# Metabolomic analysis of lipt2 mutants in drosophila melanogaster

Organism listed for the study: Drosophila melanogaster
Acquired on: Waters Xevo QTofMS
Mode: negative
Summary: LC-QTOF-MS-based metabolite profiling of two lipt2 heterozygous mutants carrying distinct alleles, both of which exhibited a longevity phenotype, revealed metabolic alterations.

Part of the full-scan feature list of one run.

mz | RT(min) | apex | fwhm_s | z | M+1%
591.294 | 16.12 | 1.4e1 | 10 | 1 | 43
113.987 | 16.12 | 1.1e1 | 14 | - | -
135.044 | 16.12 | 5.9e0 | 9 | - | -
507.362 | 16.12 | 5.1e0 | 6 | - | -
654.490 | 16.12 | 3.0e0 | 5 | - | -
280.240 | 16.13 | 1.2e1 | 7 | - | -
506.330 | 16.13 | 9.1e0 | 4 | - | -
182.988 | 16.14 | 1.2e1 | 6 | - | -
68.996 | 16.14 | 6.6e0 | 20 | - | -
253.216 | 16.14 | 5.1e0 | 6 | - | -
104.957 | 16.14 | 5.0e0 | 4 | - | -
109.041 | 16.14 | 4.6e0 | 6 | - | -
238.934 | 16.14 | 3.0e0 | 14 | - | -
725.563 | 16.15 | 9.1e0 | 3 | - | -
438.956 | 16.17 | 8.1e0 | 8 | - | -
126.935 | 16.17 | 8.1e0 | 5 | - | -
125.045 | 16.17 | 7.1e0 | 12 | - | -
574.936 | 16.17 | 4.1e0 | 10 | - | -
117.062 | 16.17 | 3.0e0 | 5 | - | -
299.254 | 16.17 | 2.0e0 | 3 | - | -
113.992 | 16.18 | 1.5e1 | 9 | - | -
105.019 | 16.18 | 1.0e1 | 11 | - | -
341.110 | 16.18 | 7.1e0 | 6 | - | -
114.053 | 16.18 | 5.8e0 | 4 | - | -
159.105 | 16.18 | 3.0e0 | 6 | - | -
108.994 | 16.18 | 2.0e0 | 6 | - | -
302.968 | 16.19 | 1.0e1 | 13 | - | -
802.542 | 16.19 | 4.1e0 | 6 | - | -
151.038 | 16.19 | 3.0e0 | 4 | - | -
276.996 | 16.20 | 1.3e1 | 6 | - | -
87.045 | 16.20 | 4.1e0 | 4 | - | -
890.852 | 16.20 | 2.0e0 | 6 | - | -
223.018 | 16.21 | 1.2e1 | 5 | - | -
695.507 | 16.21 | 1.1e1 | 6 | - | -
230.874 | 16.21 | 9.1e0 | 7 | - | -
301.240 | 16.21 | 8.1e0 | 5 | - | -
384.949 | 16.22 | 1.0e1 | 11 | - | -
102.930 | 16.24 | 9.7e0 | 9 | - | -
307.025 | 16.24 | 6.1e0 | 4 | - | -
114.992 | 16.25 | 6.5e0 | 5 | - | -
221.003 | 16.25 | 4.1e0 | 6 | - | -
84.992 | 16.26 | 7.9e0 | 7 | - | -
330.961 | 16.26 | 6.1e0 | 6 | - | -
115.075 | 16.26 | 5.1e0 | 8 | - | -
112.041 | 16.26 | 2.0e0 | 5 | - | -
291.011 | 16.27 | 1.0e1 | 7 | - | -
103.040 | 16.27 | 5.1e0 | 8 | - | -
97.013 | 16.27 | 5.1e0 | 5 | - | -
110.984 | 16.27 | 4.1e0 | 7 | - | -
82.953 | 16.28 | 6.1e0 | 4 | - | -
157.128 | 16.28 | 5.5e0 | 3 | - | -
115.919 | 16.28 | 4.1e0 | 11 | - | -
358.995 | 16.29 | 9.1e0 | 6 | - | -
129.008 | 16.29 | 6.0e0 | 12 | - | -
460.332 | 16.31 | 9.4e0 | 8 | - | -
212.978 | 16.31 | 5.1e0 | 6 | - | -
126.936 | 16.32 | 7.1e0 | 8 | - | -
356.961 | 16.33 | 8.1e0 | 5 | - | -
61.986 | 16.33 | 7.1e0 | 6 | - | -
365.269 | 16.34 | 6.6e0 | 8 | - | -
105.023 | 16.34 | 6.3e0 | 4 | - | -
588.891 | 16.34 | 5.1e0 | 7 | - | -
131.887 | 16.34 | 3.0e0 | 6 | - | -
744.558 | 16.35 | 1.1e1 | 6 | - | -
129.973 | 16.36 | 7.1e0 | 19 | - | -
505.336 | 16.38 | 1.5e1 | 19 | - | -
102.957 | 16.38 | 1.4e1 | 8 | - | -
329.272 | 16.38 | 1.0e1 | 13 | - | -
179.057 | 16.38 | 6.1e0 | 3 | - | -
83.018 | 16.38 | 3.0e0 | 7 | - | -
280.241 | 16.39 | 1.2e1 | 6 | - | -
230.873 | 16.39 | 9.1e0 | 5 | - | -
424.969 | 16.39 | 3.0e0 | 8 | - | -
141.229 | 16.40 | 5.1e0 | 8 | - | -
822.879 | 16.40 | 3.0e0 | 5 | - | -
123.009 | 16.41 | 5.1e0 | 8 | - | -
351.254 | 16.42 | 1.2e1 | 8 | - | -
520.928 | 16.42 | 9.1e0 | 5 | - | -
301.234 | 16.42 | 6.1e0 | 13 | - | -
111.077 | 16.42 | 2.0e0 | 8 | - | -
460.328 | 16.43 | 1.2e1 | 6 | - | -
105.016 | 16.43 | 9.7e0 | 7 | - | -
591.272 | 16.46 | 1.5e1 | 9 | - | -
102.932 | 16.46 | 1.1e1 | 6 | - | -
276.987 | 16.46 | 1.1e1 | 6 | - | -
227.198 | 16.46 | 1.1e1 | 8 | - | -
711.574 | 16.46 | 1.0e1 | 11 | - | -
231.872 | 16.46 | 5.1e0 | 6 | - | -
306.925 | 16.46 | 4.1e0 | 3 | - | -
98.943 | 16.47 | 1.3e1 | 7 | - | -
344.985 | 16.47 | 9.1e0 | 4 | - | -
329.266 | 16.47 | 8.9e0 | 7 | - | -
309.019 | 16.47 | 8.1e0 | 8 | - | -
87.006 | 16.47 | 4.7e0 | 6 | - | -
387.110 | 16.48 | 9.1e0 | 8 | - | -
131.162 | 16.48 | 3.0e0 | 6 | - | -
194.989 | 16.49 | 1.4e1 | 8 | - | -
384.943 | 16.49 | 9.1e0 | 6 | - | -
655.524 | 16.49 | 3.0e0 | 5 | - | -
452.929 | 16.50 | 1.1e1 | 6 | - | -
126.939 | 16.50 | 9.8e0 | 3 | - | -
311.295 | 16.50 | 9.1e0 | 8 | - | -
166.988 | 16.50 | 8.1e0 | 11 | - | -
82.945 | 16.50 | 6.1e0 | 12 | - | -
97.012 | 16.50 | 5.1e0 | 6 | - | -
98.936 | 16.52 | 1.5e1 | 3 | - | -
307.014 | 16.52 | 1.3e1 | 6 | - | -
105.021 | 16.52 | 9.1e0 | 8 | - | -
444.967 | 16.52 | 4.1e0 | 2 | - | -
73.024 | 16.52 | 3.0e0 | 7 | - | -
144.670 | 16.52 | 2.0e0 | 4 | - | -
200.858 | 16.53 | 1.1e1 | 11 | - | -
302.978 | 16.54 | 1.4e1 | 4 | - | -
351.249 | 16.54 | 1.3e1 | 6 | - | -
301.240 | 16.54 | 9.1e0 | 5 | - | -
157.116 | 16.54 | 7.1e0 | 6 | - | -
506.926 | 16.54 | 6.1e0 | 2 | - | -
75.008 | 16.55 | 4.1e0 | 9 | - | -
700.506 | 16.55 | 3.0e0 | 5 | - | -
939.659 | 16.55 | 3.0e0 | 6 | - | -
201.171 | 16.55 | 3.0e0 | 3 | - | -
505.341 | 16.56 | 1.3e1 | 5 | - | -
253.212 | 16.57 | 6.6e0 | 6 | - | -
323.225 | 16.59 | 9.1e0 | 8 | - | -
101.024 | 16.59 | 4.1e0 | 3 | - | -
227.196 | 16.60 | 1.2e1 | 4 | - | -
679.540 | 16.60 | 6.1e0 | 5 | - | -
506.342 | 16.61 | 9.1e0 | 6 | - | -
592.301 | 16.61 | 8.1e0 | 8 | - | -
105.022 | 16.61 | 8.1e0 | 4 | - | -
114.990 | 16.63 | 6.3e0 | 6 | - | -
135.045 | 16.63 | 5.3e0 | 11 | - | -
460.332 | 16.64 | 9.1e0 | 6 | - | -
593.285 | 16.64 | 5.1e0 | 3 | - | -
104.952 | 16.66 | 8.1e0 | 6 | - | -
330.973 | 16.67 | 1.2e1 | 4 | - | -
520.928 | 16.67 | 8.1e0 | 8 | - | -
494.969 | 16.67 | 6.1e0 | 6 | - | -
61.016 | 16.67 | 6.0e0 | 6 | - | -
699.487 | 16.69 | 9.1e0 | 4 | - | -
480.953 | 16.69 | 9.1e0 | 3 | - | -
143.765 | 16.69 | 7.1e0 | 6 | - | -
128.424 | 16.69 | 5.5e0 | 8 | - | -
83.008 | 16.69 | 4.4e0 | 6 | - | -
524.985 | 16.76 | 9.7e0 | 4 | - | -
269.010 | 16.76 | 8.1e0 | 3 | - | -
373.999 | 16.77 | 6.1e0 | 5 | - | -
916.942 | 16.77 | 4.1e0 | 3 | - | -
487.928 | 16.77 | 3.0e0 | 4 | - | -
573.958 | 16.77 | 2.0e0 | 7 | - | -
173.107 | 16.78 | 2.0e0 | 6 | - | -
404.956 | 16.80 | 1.3e1 | 9 | - | -
471.971 | 16.80 | 1.2e1 | 5 | - | -
400.959 | 16.83 | 1.3e1 | 6 | - | -
124.955 | 16.83 | 1.2e1 | 3 | - | -
404.943 | 16.84 | 1.3e1 | 6 | - | -
142.020 | 16.84 | 1.1e1 | 6 | - | -
233.458 | 16.85 | 2.0e0 | 4 | - | -
345.884 | 16.87 | 4.1e0 | 5 | - | -
144.982 | 16.88 | 4.1e0 | 4 | - | -
120.037 | 16.88 | 2.0e0 | 6 | - | -
134.867 | 16.89 | 1.1e1 | 6 | - | -
482.924 | 16.89 | 3.0e0 | 4 | - | -
592.902 | 16.89 | 2.0e0 | 8 | - | -
128.957 | 16.90 | 1.4e1 | 12 | - | -
229.951 | 16.90 | 1.2e1 | 3 | - | -
114.939 | 16.90 | 8.1e0 | 6 | - | -
171.945 | 16.90 | 6.1e0 | 5 | - | -
322.965 | 16.91 | 1.3e1 | 7 | - | -
412.910 | 16.91 | 1.0e1 | 5 | - | -
183.962 | 16.91 | 6.5e0 | 6 | - | -
164.998 | 16.91 | 3.0e0 | 10 | - | -
156.931 | 16.92 | 1.5e1 | 10 | - | -
112.940 | 16.92 | 1.4e1 | 10 | - | -
358.876 | 16.92 | 1.2e1 | 4 | - | -
380.912 | 16.94 | 8.9e0 | 7 | - | -
128.000 | 16.94 | 5.1e0 | 7 | - | -
116.930 | 16.95 | 9.7e0 | 6 | - | -
98.907 | 16.95 | 5.3e0 | 5 | - | -
220.957 | 16.97 | 9.5e0 | 6 | - | -
119.034 | 16.99 | 1.4e1 | 6 | - | -
132.869 | 17.01 | 1.5e1 | 4 | - | -
241.973 | 17.02 | 1.1e1 | 4 | - | -
170.942 | 17.02 | 1.0e1 | 3 | - | -
60.014 | 17.02 | 4.1e0 | 3 | - | -
322.969 | 17.04 | 9.1e0 | 4 | - | -
143.020 | 17.04 | 4.1e0 | 7 | - | -
128.961 | 17.05 | 1.2e1 | 9 | - | -
299.005 | 17.06 | 4.8e0 | 4 | - | -
142.973 | 17.08 | 1.4e1 | 11 | - | -
310.958 | 17.12 | 3.0e0 | 5 | - | -
284.988 | 17.17 | 7.0e0 | 5 | - | -
119.033 | 17.18 | 1.4e1 | 8 | - | -
174.963 | 17.18 | 6.8e0 | 6 | - | -
136.863 | 17.19 | 2.0e0 | 5 | - | -
203.994 | 17.22 | 3.0e0 | 6 | - | -
60.015 | 17.22 | 2.0e0 | 4 | - | -
174.956 | 17.23 | 1.2e1 | 5 | - | -
142.973 | 17.23 | 1.2e1 | 9 | - | -
89.019 | 17.23 | 3.0e0 | 4 | - | -
